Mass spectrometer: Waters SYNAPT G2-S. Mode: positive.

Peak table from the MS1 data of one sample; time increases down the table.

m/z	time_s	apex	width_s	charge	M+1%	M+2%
190.134	605	3.2e2	35	-	-	-
359.105	605	3.1e2	25	-	-	-
320.863	610	6.9e2	93	-	-	-
385.175	610	3.2e2	33	-	-	-
241.176	610	3.2e2	40	-	-	-
305.153	610	1.9e2	36	-	-	-
733.530	613	7.4e2	13	-	-	-
383.314	613	5.7e2	17	-	-	-
775.606	613	5.4e2	40	-	-	-
368.423	613	3.2e2	56	-	-	-
175.097	613	3.1e2	40	-	-	-
316.760	613	2.6e2	73	-	-	-
368.774	618	5.7e2	85	-	-	-
222.850	618	3.6e2	85	-	-	-
395.238	618	1.8e2	33	-	-	-
343.131	621	7.0e2	45	-	-	-
404.823	621	3.8e2	98	-	-	-
152.022	621	3.5e2	149	-	-	-
259.115	621	2.9e2	60	-	-	-
191.128	621	2.7e2	56	-	-	-
329.192	621	2.4e2	52	-	-	-
216.837	626	9.7e2	98	-	-	-
336.836	626	6.7e2	149	-	-	-
152.118	626	5.6e2	105	-	-	-
572.736	626	5.1e2	56	-	-	-
388.849	626	4.8e2	37	-	-	-
488.782	626	4.4e2	15	-	-	-
640.726	626	4.4e2	53	-	-	-
166.109	626	4.2e2	52	-	-	-
284.824	626	4.1e2	120	-	-	-
420.792	626	2.9e2	78	-	-	-
761.561	626	2.9e2	53	-	-	-
504.750	626	2.7e2	52	-	-	-
436.763	626	2.4e2	73	-	-	-
740.658	626	2.3e2	25	-	-	-
152.083	626	2.1e2	33	-	-	-
788.605	630	7.5e2	20	-	-	-
182.057	630	5.0e2	65	-	-	-
125.071	630	4.7e2	206	-	-	-
540.796	630	4.5e2	37	-	-	-
285.203	630	4.4e2	166	-	-	-
206.876	630	4.0e2	93	-	-	-
789.621	630	3.9e2	93	-	-	-
366.139	630	3.2e2	25	-	-	-
337.105	630	3.1e2	56	-	-	-
449.197	630	2.9e2	32	-	-	-
242.847	630	2.5e2	68	-	-	-
167.117	630	2.4e2	61	-	-	-
744.758	630	2.2e2	25	-	-	-
229.104	630	2.0e2	52	-	-	-
268.850	633	8.4e2	93	-	-	-
375.213	633	8.2e2	234	-	-	-
352.807	633	5.3e2	72	-	-	-
337.102	633	5.1e2	88	-	-	-
472.809	633	4.4e2	113	-	-	-
313.235	633	4.2e2	105	-	-	-
258.821	633	4.2e2	98	-	-	-
136.087	633	4.1e2	100	-	-	-
677.455	633	3.9e2	25	-	-	-
232.810	633	3.4e2	116	-	-	-
126.077	633	3.2e2	56	-	-	-
157.084	633	2.6e2	108	-	-	-
180.101	633	1.8e2	32	-	-	-
354.282	638	8.6e2	76	-	-	-
409.269	638	8.0e2	16	-	-	-
107.061	638	5.0e2	65	-	-	-
215.089	638	4.9e2	68	-	-	-
308.206	638	3.7e2	78	-	-	-
485.376	638	3.2e2	33	-	-	-
126.086	638	3.1e2	33	-	-	-
165.104	638	2.7e2	23	-	-	-
179.118	638	2.6e2	28	-	-	-
343.172	638	2.2e2	41	-	-	-
444.244	638	2.1e2	48	-	-	-
137.071	638	1.9e2	28	-	-	-
550.901	641	9.5e2	12	-	-	-
273.093	641	9.5e2	141	-	-	-
331.208	641	5.8e2	141	-	-	-
290.074	641	4.1e2	141	-	-	-
326.884	641	3.6e2	63	-	-	-
185.889	641	3.2e2	125	-	-	-
220.111	641	3.0e2	173	-	-	-
719.519	641	2.5e2	81	-	-	-
792.663	641	2.1e2	20	-	-	-
103.076	646	6.5e2	214	-	-	-
747.570	646	5.6e2	40	-	-	-
135.092	646	4.1e2	56	-	-	-
546.814	646	3.5e2	35	-	-	-
153.102	646	3.4e2	108	-	-	-
132.987	646	3.3e2	73	-	-	-
178.122	646	2.9e2	158	-	-	-
342.850	646	2.8e2	100	-	-	-
153.113	646	2.7e2	169	-	-	-
130.160	646	1.9e2	25	-	-	-
365.135	650	9.4e2	105	-	-	-
271.151	650	7.2e2	105	-	-	-
301.162	650	6.9e2	65	-	-	-
187.094	650	5.2e2	68	-	-	-
107.966	650	3.3e2	23	-	-	-
227.124	650	2.7e2	32	-	-	-
243.928	650	2.6e2	35	-	-	-
138.092	650	2.4e2	45	-	-	-
100.075	650	2.3e2	32	-	-	-
740.749	650	2.2e2	36	-	-	-
110.071	654	7.1e2	61	-	-	-
261.130	654	6.4e2	189	-	-	-
598.837	654	3.4e2	53	-	-	-
133.076	654	2.6e2	101	-	-	-
579.922	658	9.1e2	20	2	99	-
582.401	658	8.7e2	15	-	-	-
550.629	658	5.9e2	53	-	-	-
136.021	658	5.0e2	166	-	-	-
350.252	658	4.7e2	56	-	-	-
284.820	658	4.6e2	32	-	-	-
255.119	658	4.2e2	56	-	-	-
207.124	658	3.1e2	25	-	-	-
201.111	658	2.9e2	28	-	-	-
831.677	658	2.6e2	32	-	-	-
318.122	658	2.5e2	32	-	-	-
810.742	658	2.3e2	52	-	-	-
635.489	658	2.2e2	23	-	-	-
719.535	661	5.0e2	60	-	-	-
640.818	661	4.3e2	56	-	-	-
717.556	661	4.0e2	68	-	-	-
707.479	661	3.8e2	25	-	-	-
206.876	661	3.8e2	93	-	-	-
572.832	661	3.6e2	129	-	-	-
259.151	661	3.2e2	36	-	-	-
748.554	661	2.8e2	40	-	-	-
386.842	661	2.6e2	48	-	-	-
284.814	661	2.5e2	23	-	-	-
124.076	661	2.2e2	36	-	-	-
376.219	661	1.9e2	36	-	-	-
441.295	666	8.6e2	25	-	-	-
245.099	666	6.5e2	133	-	-	-
731.574	666	3.6e2	73	-	-	-
556.771	666	2.8e2	81	-	-	-
150.091	666	2.3e2	41	-	-	-
677.480	666	2.3e2	48	-	-	-
152.107	666	2.1e2	36	-	-	-
259.115	666	2.1e2	36	-	-	-
332.330	670	9.5e2	226	-	-	-
104.071	670	3.8e2	136	-	-	-
818.760	670	3.2e2	60	-	-	-
151.123	670	3.1e2	161	-	-	-
464.858	670	2.6e2	96	-	-	-
113.071	670	1.8e2	40	-	-	-
158.096	674	7.6e2	173	-	-	-
845.700	674	6.5e2	23	-	-	-
566.884	674	5.7e2	85	-	-	-
488.870	674	4.1e2	80	-	-	-
325.270	674	3.5e2	25	-	-	-
148.112	674	2.9e2	25	-	-	-
118.065	674	2.9e2	85	-	-	-
766.760	674	2.9e2	40	-	-	-
373.216	674	2.6e2	65	-	-	-
164.106	674	2.2e2	41	-	-	-
611.419	678	8.0e2	20	-	-	-
236.167	678	7.7e2	138	-	-	-
817.654	678	5.4e2	33	-	-	-
733.535	683	5.4e2	53	-	-	-
289.125	683	4.5e2	36	-	-	-
368.423	683	4.2e2	76	-	-	-
691.507	683	3.8e2	41	-	-	-
134.096	683	3.3e2	45	-	-	-
264.845	683	2.7e2	52	-	-	-
705.126	686	5.8e2	23	-	-	-
134.071	686	4.4e2	81	-	-	-
410.854	686	3.5e2	73	-	-	-
761.584	686	3.5e2	65	-	-	-
151.087	686	3.1e2	85	-	-	-
342.860	686	2.9e2	52	-	-	-
200.237	686	2.0e2	23	-	-	-
136.112	690	6.3e2	206	-	-	-
149.082	690	4.0e2	161	-	-	-
147.092	690	3.7e2	100	-	-	-
283.224	690	3.5e2	65	-	-	-
630.789	690	3.1e2	69	-	-	-
120.081	690	2.7e2	63	-	-	-
228.232	690	2.3e2	25	-	-	-
161.107	690	2.3e2	52	-	-	-
135.003	694	6.7e2	65	-	-	-
201.073	694	5.9e2	174	-	-	-
150.102	694	5.9e2	113	-	-	-
718.841	694	4.6e2	25	-	-	-
635.491	694	4.0e2	45	-	-	-
216.128	694	4.0e2	48	-	-	-
130.065	694	3.6e2	121	-	-	-
385.290	694	3.5e2	85	-	-	-
232.170	694	3.3e2	36	-	-	-
185.115	694	3.2e2	49	-	-	-
108.949	694	2.9e2	117	-	-	-
174.082	694	2.1e2	33	-	-	-
230.247	698	9.7e2	144	-	-	-
166.097	698	6.6e2	138	-	-	-
430.387	698	5.0e2	61	-	-	-
640.819	698	4.4e2	36	-	-	-
279.093	698	4.4e2	69	-	-	-
189.052	698	4.4e2	65	-	-	-
400.216	698	4.1e2	129	-	-	-
786.822	698	3.8e2	96	-	-	-
274.170	698	3.8e2	81	-	-	-
191.129	698	3.4e2	97	-	-	-
172.153	698	3.4e2	93	-	-	-
282.278	698	2.9e2	65	-	-	-
194.129	698	2.7e2	48	-	-	-
149.108	698	2.6e2	56	-	-	-
836.726	703	3.6e2	25	-	-	-
454.828	703	3.3e2	68	-	-	-
195.122	703	3.3e2	185	-	-	-
127.087	703	2.9e2	101	-	-	-
834.728	703	2.6e2	65	-	-	-
412.846	703	2.4e2	53	-	-	-
773.621	703	2.3e2	48	-	-	-
259.152	703	1.9e2	28	-	-	-
485.302	706	5.7e2	20	-	-	-
360.243	706	5.4e2	234	-	-	-
834.741	706	4.9e2	33	-	-	-
226.158	706	4.6e2	116	-	-	-
381.109	706	3.6e2	222	-	-	-
396.869	706	3.3e2	48	-	-	-
844.780	706	3.0e2	43	-	-	-
251.046	706	2.6e2	36	-	-	-
227.123	706	2.5e2	32	-	-	-
150.091	706	2.5e2	80	-	-	-
222.849	706	2.2e2	28	-	-	-
421.145	706	2.1e2	28	-	-	-
276.872	706	2.0e2	36	-	-	-
126.104	706	1.8e2	36	-	-	-
759.215	711	7.8e2	20	-	-	-
231.121	711	5.3e2	161	-	-	-
775.599	711	4.7e2	32	-	-	-
719.519	711	3.9e2	36	-	-	-
792.767	711	3.5e2	121	-	-	-
846.700	711	3.3e2	40	-	-	-
624.758	711	2.3e2	48	-	-	-
666.985	714	7.7e2	15	-	-	-
326.885	714	6.7e2	91	-	-	-
326.377	714	6.5e2	221	-	-	-
367.151	714	5.8e2	28	-	-	-
802.786	714	3.7e2	28	-	-	-
361.146	718	6.9e2	89	-	-	-
271.187	718	5.9e2	226	-	-	-
132.987	718	4.2e2	104	-	-	-
177.113	718	4.1e2	101	-	-	-
356.189	718	3.4e2	104	-	-	-
227.954	718	2.9e2	65	-	-	-
672.763	718	2.8e2	65	-	-	-
277.104	718	2.6e2	40	-	-	-
703.550	718	1.9e2	43	-	-	-
152.063	718	1.7e2	15	-	-	-
457.347	718	1.6e2	20	-	-	-
111.092	722	6.4e2	121	-	-	-
304.299	722	4.4e2	209	-	-	-
164.118	722	3.7e2	217	-	-	-
192.137	722	2.9e2	100	-	-	-
175.034	722	2.9e2	53	-	-	-
422.881	722	2.8e2	48	-	-	-
164.106	722	2.7e2	69	-	-	-
257.136	726	8.5e2	101	-	-	-
247.166	726	6.4e2	76	-	-	-
233.078	726	5.4e2	61	-	-	-
815.647	726	3.2e2	20	-	-	-
172.112	726	3.1e2	91	-	-	-
816.661	726	2.7e2	21	-	-	-
772.610	726	2.7e2	76	-	-	-
154.098	726	2.5e2	16	-	-	-
175.132	731	8.1e2	206	-	-	-
282.221	731	5.9e2	65	-	-	-
425.134	731	5.2e2	28	-	-	-
426.828	731	4.4e2	76	-	-	-
352.812	731	2.8e2	35	-	-	-
152.082	731	2.7e2	65	-	-	-
284.331	731	2.5e2	25	-	-	-
138.055	731	1.7e2	28	-	-	-
213.110	734	8.2e2	173	-	-	-
425.130	734	5.8e2	48	-	-	-
402.356	734	4.4e2	209	-	-	-
152.119	734	4.4e2	56	-	-	-
108.081	734	4.0e2	88	-	-	-
245.136	734	3.9e2	136	-	-	-
556.858	734	3.3e2	138	-	-	-
201.112	734	3.0e2	53	-	-	-
152.107	734	2.4e2	48	-	-	-
376.216	734	2.3e2	56	-	-	-
171.099	739	9.9e2	206	-	-	-
750.785	739	4.0e2	65	-	-	-
168.113	739	3.8e2	173	-	-	-
771.609	739	3.8e2	80	-	-	-
509.094	739	3.8e2	28	-	-	-
153.102	739	3.6e2	65	-	-	-
493.120	739	3.6e2	60	-	-	-
441.105	739	3.4e2	40	-	-	-
389.094	739	3.2e2	20	-	-	-
335.124	739	2.9e2	48	-	-	-
108.068	739	2.6e2	36	-	-	-
608.787	739	2.6e2	68	-	-	-
717.557	739	2.5e2	56	-	-	-
444.241	739	2.4e2	53	-	-	-
848.714	742	4.4e2	20	-	-	-
696.503	742	4.2e2	25	-	-	-
831.675	742	3.7e2	68	-	-	-
150.128	742	3.5e2	169	-	-	-
148.961	742	3.1e2	146	-	-	-
243.942	742	2.9e2	45	-	-	-
494.810	742	2.9e2	60	-	-	-
480.832	742	2.7e2	45	-	-	-
404.823	742	2.4e2	56	-	-	-
479.851	742	2.3e2	23	-	-	-
193.132	746	3.8e2	53	-	-	-
255.120	746	3.6e2	121	-	-	-
297.240	746	3.1e2	56	-	-	-
350.254	751	5.6e2	73	-	-	-
333.093	751	4.8e2	158	-	-	-
136.087	751	3.8e2	109	-	-	-
285.130	751	3.8e2	45	-	-	-
289.068	751	3.3e2	136	-	-	-
740.638	751	2.0e2	53	-	-	-
207.125	751	2.0e2	36	-	-	-
315.176	754	8.0e2	184	-	-	-
137.107	754	7.6e2	65	-	-	-
163.098	754	5.2e2	81	-	-	-
189.113	754	4.7e2	222	-	-	-
733.538	754	3.9e2	80	-	-	-
368.423	754	3.9e2	36	-	-	-
371.124	754	3.7e2	23	-	-	-
358.367	754	3.0e2	45	-	-	-
126.090	754	3.0e2	28	-	-	-
188.117	754	2.9e2	40	-	-	-
836.741	754	2.8e2	45	-	-	-
277.104	754	2.1e2	40	-	-	-
138.103	759	8.8e2	222	-	-	-
162.102	759	6.0e2	226	-	-	-
355.152	759	4.6e2	23	-	-	-
258.280	759	3.6e2	41	-	-	-
803.642	759	2.9e2	45	-	-	-
808.726	759	2.4e2	53	-	-	-
164.082	759	2.4e2	32	-	-	-
239.149	759	2.3e2	41	-	-	-
385.291	759	2.3e2	52	-	-	-
358.841	759	2.2e2	45	-	-	-
405.172	762	5.1e2	68	-	-	-
189.052	762	5.0e2	48	-	-	-
144.081	762	4.6e2	60	-	-	-
733.527	762	3.4e2	33	-	-	-
766.650	762	3.1e2	45	-	-	-
413.264	762	2.3e2	36	-	-	-
831.689	762	2.1e2	28	-	-	-
747.550	767	8.6e2	28	1	63	-
731.574	767	6.4e2	28	1	53	-
337.104	767	4.1e2	25	-	-	-
139.123	767	4.0e2	157	-	-	-
274.168	767	3.4e2	41	-	-	-
733.556	767	2.5e2	73	-	-	-
112.896	771	9.0e2	149	-	-	-
245.099	771	5.6e2	60	-	-	-
218.919	771	4.8e2	65	-	-	-
187.095	771	4.8e2	40	-	-	-
176.118	771	4.5e2	229	-	-	-
817.664	771	4.2e2	36	-	-	-
377.118	771	4.2e2	73	-	-	-
607.467	771	4.1e2	23	-	-	-
164.143	771	2.8e2	121	-	-	-
828.638	771	2.6e2	33	-	-	-
220.111	771	2.6e2	28	-	-	-
133.076	771	2.5e2	48	-	-	-
150.977	774	5.9e2	109	-	-	-
847.698	774	3.7e2	36	-	-	-
399.250	774	1.9e2	25	-	-	-
109.076	779	8.4e2	149	-	-	-
234.893	779	7.3e2	85	-	-	-
384.843	779	6.5e2	73	-	-	-
107.967	779	4.3e2	23	-	-	-
135.091	779	2.1e2	60	-	-	-
148.087	782	9.7e2	154	-	-	-
125.090	782	7.1e2	177	-	-	-
247.166	782	6.3e2	52	-	-	-
824.709	782	4.1e2	56	-	-	-
846.702	782	4.0e2	60	-	-	-
608.699	782	3.8e2	20	-	-	-
468.805	782	3.1e2	45	-	-	-
636.066	782	2.8e2	28	-	-	-
592.374	787	7.7e2	12	-	-	-
599.016	787	6.8e2	12	-	-	-
139.914	787	6.6e2	53	-	-	-
615.343	787	6.4e2	32	-	-	-
593.691	787	5.9e2	23	-	-	-
250.867	787	5.8e2	129	-	-	-
370.867	787	5.5e2	88	-	-	-
595.343	787	5.4e2	28	-	-	-
572.827	787	4.6e2	93	-	-	-
479.849	787	4.6e2	37	-	-	-
577.456	787	4.3e2	25	-	-	-
691.492	787	3.6e2	23	-	-	-
788.582	787	3.3e2	106	-	-	-
395.888	787	3.2e2	73	-	-	-
452.831	791	9.1e2	57	-	-	-
656.790	791	8.8e2	20	-	-	-
640.817	791	8.6e2	25	-	-	-
584.675	791	8.2e2	17	-	-	-
